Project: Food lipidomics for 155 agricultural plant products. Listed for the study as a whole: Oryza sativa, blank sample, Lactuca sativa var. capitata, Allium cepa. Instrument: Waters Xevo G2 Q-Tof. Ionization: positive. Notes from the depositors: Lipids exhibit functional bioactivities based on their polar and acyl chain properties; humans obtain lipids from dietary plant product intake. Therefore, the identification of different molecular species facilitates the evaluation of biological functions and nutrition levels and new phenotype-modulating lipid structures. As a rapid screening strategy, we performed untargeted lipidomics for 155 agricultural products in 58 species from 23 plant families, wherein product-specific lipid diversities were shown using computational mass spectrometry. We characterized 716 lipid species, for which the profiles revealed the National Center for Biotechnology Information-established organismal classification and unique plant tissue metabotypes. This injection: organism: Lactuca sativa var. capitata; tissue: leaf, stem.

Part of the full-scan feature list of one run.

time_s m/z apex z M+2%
25 223.099 4.3e2 - -
26 193.088 5.0e2 - -
26 193.159 3.3e2 - -
26 283.183 2.7e2 - -
26 170.129 6.5e2 - -
26 155.972 4.3e2 - -
26 211.167 2.9e2 - -
26 197.001 8.3e2 - -
26 237.114 2.8e2 - -
27 147.931 8.4e2 - -
28 175.148 5.4e2 - -
28 155.975 5.9e2 - -
28 149.025 3.7e2 - -
28 170.131 3.4e2 - -
28 227.194 2.3e2 - -
28 188.958 7.2e2 - -
29 146.981 6.9e2 - -
29 213.112 2.7e2 - -
29 177.054 3.1e2 - -
30 200.136 2.6e2 - -
30 170.127 4.3e2 - -
30 182.123 3.4e2 - -
30 362.086 3.3e2 - -
31 199.180 2.3e2 - -
31 228.193 9.0e2 - -
31 255.160 4.7e2 - -
32 199.135 8.1e2 - -
32 182.986 6.6e2 - -
32 219.151 4.2e2 - -
32 169.132 2.9e2 - -
32 171.148 4.1e2 - -
32 170.131 4.0e2 - -
33 190.955 8.5e2 - -
33 329.136 7.7e2 - -
33 147.932 8.0e2 - -
33 190.959 6.3e2 - -
33 345.043 2.8e2 - -
33 171.149 3.8e2 - -
33 129.099 2.6e2 - -
34 329.142 5.8e2 - -
34 197.001 7.1e2 - -
34 250.211 3.1e2 - -
35 249.205 1.0e3 - -
35 188.960 6.5e2 - -
35 391.280 2.9e2 - -
35 345.034 2.7e2 - -
35 155.083 2.5e2 - -
35 169.127 4.5e2 - -
35 190.947 5.5e2 - -
35 217.100 2.4e2 - -
36 149.025 2.5e2 - -
36 343.038 4.1e2 - -
37 182.979 7.6e2 - -
37 144.988 4.3e2 - -
38 188.959 8.1e2 - -
38 196.998 7.9e2 - -
38 329.140 7.8e2 - -
38 146.981 4.6e2 - -
38 199.167 2.7e2 - -
38 141.958 3.0e2 - -
38 288.293 2.7e2 - -
40 190.958 7.4e2 - -
40 182.984 4.8e2 - -
40 171.148 2.9e2 - -
41 188.963 5.8e2 - -
41 269.208 5.0e2 - -
41 147.930 7.0e2 - -
41 149.929 7.0e2 - -
41 149.023 4.3e2 - -
42 197.002 1.1e3 - -
42 207.159 2.4e2 - -
43 343.154 3.8e2 - -
43 289.292 3.0e2 - -
43 171.151 4.8e2 - -
43 274.276 3.3e2 - -
43 181.120 5.7e2 - -
43 267.188 3.3e2 - -
44 269.203 2.9e2 - -
44 169.090 2.6e2 - -
44 227.066 4.1e2 - -
45 343.160 2.6e2 - -
45 181.123 1.0e3 - -
45 144.983 8.0e2 - -
45 279.093 3.1e2 - -
45 147.930 5.2e2 - -
45 267.193 5.1e2 - -
45 147.940 3.5e2 - -
46 181.126 4.4e2 - -
46 289.284 3.1e2 - -
46 146.981 4.0e2 - -
46 147.933 7.3e2 - -
46 155.974 5.8e2 - -
47 170.132 7.1e2 - -
47 244.264 2.8e2 - -
47 227.061 6.4e2 - -
47 207.160 2.3e2 - -
47 155.117 5.3e2 - -
48 244.262 4.2e2 - -
48 268.192 5.1e2 - -
48 269.200 4.7e2 1 -
48 169.087 2.4e2 - -
48 149.024 2.4e2 - -
49 227.068 4.0e2 - -
49 188.959 9.2e2 - -
50 149.933 7.4e2 - -
51 170.129 4.6e2 - -
51 135.112 2.4e2 - -
51 191.179 4.1e2 - -
51 227.070 3.7e2 - -
52 149.023 2.6e2 - -
52 209.193 4.8e2 - -
52 293.212 4.3e2 - -
52 191.182 3.5e2 - -
53 182.987 6.3e2 - -
53 153.129 2.9e2 - -
53 196.999 6.1e2 - -
53 135.118 3.5e2 - -
54 169.086 2.6e2 - -
54 207.162 3.6e2 - -
54 197.004 5.6e2 - -
54 170.131 4.6e2 - -
54 182.989 4.4e2 - -
54 153.126 3.6e2 - -
54 230.250 2.8e2 - -
55 118.086 2.5e2 - -
55 234.053 2.9e2 - -
55 435.300 2.3e2 - -
55 188.956 7.5e2 - -
56 190.955 6.7e2 - -
56 147.933 9.6e2 - -
56 293.214 4.2e2 - -
56 278.181 3.4e2 - -
56 153.129 2.9e2 - -
56 209.192 2.9e2 - -
57 191.175 3.1e2 - -
57 146.983 4.7e2 - -
58 294.197 6.6e2 - -
58 221.118 1.1e3 1 -
58 277.182 4.2e2 - -
58 294.206 1.0e3 - -
59 197.002 7.8e2 - -
59 171.151 3.1e2 - -
59 188.960 7.4e2 - -
59 453.317 4.3e2 - -
59 149.024 2.7e2 - -
59 182.991 4.6e2 - -
59 171.146 2.8e2 - -
59 435.302 2.6e2 - -
60 221.114 1.1e3 - -
60 147.936 4.8e2 - -
61 182.986 5.1e2 - -
61 277.182 4.0e2 - -
61 171.150 3.6e2 - -
61 149.027 3.1e2 - -
61 203.108 3.0e2 - -
61 170.131 4.6e2 - -
62 207.156 2.6e2 - -
62 295.210 3.2e2 - -
62 215.027 2.4e2 - -
63 149.931 9.5e2 - -
63 190.959 7.3e2 - -
63 155.977 6.0e2 - -
63 146.979 3.8e2 - -
63 171.154 2.4e2 - -
63 277.171 2.8e2 - -
63 182.983 5.3e2 - -
63 316.320 2.6e2 - -
64 155.970 7.5e2 - -
65 171.149 6.2e2 - -
65 149.929 3.3e2 - -
65 146.980 4.7e2 - -
66 188.960 5.0e2 - -
66 170.125 5.0e2 - -
66 215.019 3.8e2 - -
66 149.932 8.3e2 - -
67 188.955 7.2e2 - -
68 149.022 2.3e2 - -
68 207.161 3.1e2 - -
69 277.221 2.8e2 - -
70 182.982 7.4e2 - -
70 297.206 2.5e2 - -
70 209.087 2.4e2 - -
71 147.932 8.3e2 - -
71 309.224 2.6e2 - -
71 170.129 4.0e2 - -
71 200.200 4.0e2 - -
71 182.987 3.8e2 - -
72 146.983 2.9e2 - -
72 171.153 2.8e2 - -
73 171.146 3.3e2 - -
73 237.114 3.0e2 - -
73 182.985 4.4e2 - -
74 171.151 3.0e2 - -
74 200.201 2.9e2 - -
75 144.982 6.9e2 - -
75 167.030 3.5e2 - -
75 350.315 2.7e2 - -
75 317.283 5.9e2 - -
75 207.159 4.2e2 - -
75 190.959 1.0e3 - -
75 147.931 8.8e2 - -
75 206.084 4.1e2 - -
76 280.160 6.4e2 - -
76 301.144 3.5e2 - -
76 182.991 3.1e2 - -
77 111.090 2.7e2 - -
77 267.169 3.9e2 - -
78 241.211 3.0e2 - -
78 206.093 3.4e2 - -
78 167.033 7.0e2 - -
79 519.314 3.0e2 - -
79 237.182 3.3e2 - -
79 188.958 1.0e3 - -
79 150.032 5.3e2 - -
79 171.144 4.0e2 - -
80 149.931 9.7e2 - -
80 155.974 3.9e2 - -
80 146.978 2.8e2 - -
80 210.086 2.7e2 - -
80 251.127 8.4e2 - -
80 146.981 2.8e2 - -
81 327.159 2.7e2 - -
81 335.271 2.3e2 - -
81 209.086 6.7e2 - -
81 190.953 6.0e2 - -
81 170.128 7.1e2 1 -
81 371.317 3.2e2 - -
81 316.321 5.4e2 - -
82 190.959 7.2e2 - -
82 207.162 2.6e2 - -
82 520.321 2.3e2 - -
83 171.148 2.8e2 - -
83 258.117 2.4e2 - -
83 182.985 3.7e2 - -
84 169.129 3.5e2 - -
84 147.933 9.9e2 - -
84 171.155 3.3e2 - -
85 182.990 3.6e2 - -
85 188.961 6.3e2 - -
85 327.160 3.6e2 - -
85 601.426 2.5e2 - -
86 384.148 3.4e2 - -
86 519.329 7.8e2 - -
87 171.150 4.3e2 - -
87 190.963 4.9e2 - -
87 170.126 4.0e2 - -
88 144.984 5.8e2 - -
88 170.131 8.5e2 - -
89 316.283 3.8e2 - -
89 409.274 9.7e2 - -
89 188.957 8.3e2 - -
89 318.304 3.6e2 - -
90 190.957 8.9e2 - -
90 353.263 5.6e2 - -
91 171.148 5.5e2 - -
91 144.981 5.3e2 - -
91 199.171 3.9e2 - -
91 532.357 2.8e2 - -
91 155.973 5.1e2 - -
91 353.272 4.0e2 - -
91 144.987 3.6e2 - -
91 147.932 9.5e2 - -
91 207.154 4.6e2 - -
92 295.220 2.7e2 - -
92 144.983 5.7e2 - -
93 171.151 4.9e2 - -
93 146.982 4.3e2 - -
94 199.165 3.3e2 - -
94 169.136 2.4e2 - -
94 190.953 6.7e2 - -
94 353.278 2.5e2 - -
94 532.354 2.9e2 - -
94 237.110 2.7e2 - -
95 301.221 4.2e2 - -
95 279.160 3.9e2 - -
95 149.931 9.4e2 - -
95 301.215 7.7e2 - -
95 602.415 3.0e2 - -
96 183.100 2.6e2 - -
96 155.976 3.7e2 - -
96 182.986 3.9e2 - -
96 342.290 2.8e2 - -
96 478.296 2.8e2 - -
97 199.168 3.0e2 - -
97 139.043 2.4e2 - -
97 190.959 6.9e2 - -
97 227.204 2.4e2 - -
98 241.200 5.0e2 - -
98 601.430 2.5e2 - -
98 255.233 2.4e2 - -
98 170.124 3.8e2 - -
98 330.341 5.5e2 - -
98 149.024 3.9e2 - -
98 188.960 8.5e2 - -
99 411.193 5.3e2 - -
99 170.131 5.0e2 - -
99 412.182 4.5e2 - -
99 428.194 3.3e2 - -
99 196.994 2.6e2 - -
99 199.171 3.6e2 - -
99 690.508 2.6e2 - -
99 146.983 2.6e2 - -
99 228.199 2.5e2 - -
100 190.957 7.2e2 - -
100 182.987 2.5e2 - -
100 171.151 3.6e2 - -
101 149.931 9.0e2 - -
101 197.006 4.5e2 - -
101 149.028 4.3e2 - -
101 504.331 2.3e2 - -
101 343.311 2.7e2 - -
101 352.317 5.4e2 - -
101 391.284 2.3e2 - -
102 241.213 2.9e2 - -
102 272.265 2.8e2 - -
102 207.162 2.8e2 - -
102 207.157 3.0e2 - -
102 409.274 5.9e2 - -
103 144.981 6.7e2 - -
103 171.149 3.7e2 - -
103 522.356 3.1e2 - -
103 279.232 2.5e2 - -
103 409.265 5.7e2 - -
103 199.166 3.0e2 - -
103 618.428 2.8e2 - -
103 301.214 2.4e2 - -
104 188.958 1.0e3 - -
104 326.376 7.6e2 - -
104 149.020 7.2e2 - -
104 199.174 3.2e2 - -
104 139.119 2.4e2 - -
105 144.985 2.7e2 - -
105 556.431 2.5e2 - -
106 538.353 3.0e2 - -
106 521.367 3.3e2 - -
106 574.355 3.4e2 1 -
106 506.343 5.3e2 - -
106 603.414 3.6e2 - -
107 174.128 4.1e2 - -
107 606.360 3.5e2 - -
107 305.254 2.6e2 - -
108 547.368 1.1e3 - -
108 199.167 7.7e2 - -
108 620.412 4.5e2 - -
109 672.413 5.6e2 - -
109 574.373 5.2e2 - -
109 619.421 2.6e2 - -
109 226.189 3.7e2 - -
110 170.128 5.4e2 - -
111 199.171 4.5e2 - -
111 183.148 2.9e2 - -
111 149.024 3.0e2 - -
111 518.308 7.6e2 - -
111 188.961 6.7e2 - -
111 182.985 3.7e2 - -
111 199.167 2.4e2 - -
112 426.202 4.1e2 - -
112 672.429 4.8e2 - -
112 197.003 3.6e2 - -
112 520.335 5.3e2 - -
112 144.980 4.5e2 - -
113 497.342 9.5e2 - -
113 170.131 5.5e2 - -
113 171.156 3.1e2 - -
113 425.204 5.6e2 - -
114 188.954 8.6e2 - -
114 363.308 3.9e2 - -
114 618.446 2.7e2 1 -
114 300.297 2.4e2 - -
114 146.982 2.3e2 - -
114 602.437 2.6e2 - -
114 155.975 2.6e2 - -
115 190.956 8.3e2 - -
115 454.294 1.0e3 - -
115 147.932 8.6e2 - -
115 335.261 7.4e2 - -
115 391.224 3.9e2 - -
115 196.998 2.7e2 - -
116 170.129 5.6e2 - -
116 144.983 3.5e2 - -
116 602.432 2.7e2 - -
116 700.461 2.4e2 - -
116 497.346 1.1e3 - -
116 170.125 4.6e2 - -
116 199.173 2.9e2 - -
116 139.120 2.7e2 - -
116 188.959 8.1e2 - -
116 991.571 2.7e2 - -
117 149.931 8.4e2 - -
117 459.164 6.0e2 1 -
117 300.288 4.0e2 - -
117 618.418 3.8e2 - -
118 461.166 7.9e2 - -
118 263.236 4.2e2 - -
118 279.230 3.9e2 - -
118 991.806 3.0e2 - -
119 197.002 4.0e2 - -
119 205.157 3.2e2 - -
119 191.141 2.9e2 - -
119 263.246 2.6e2 - -
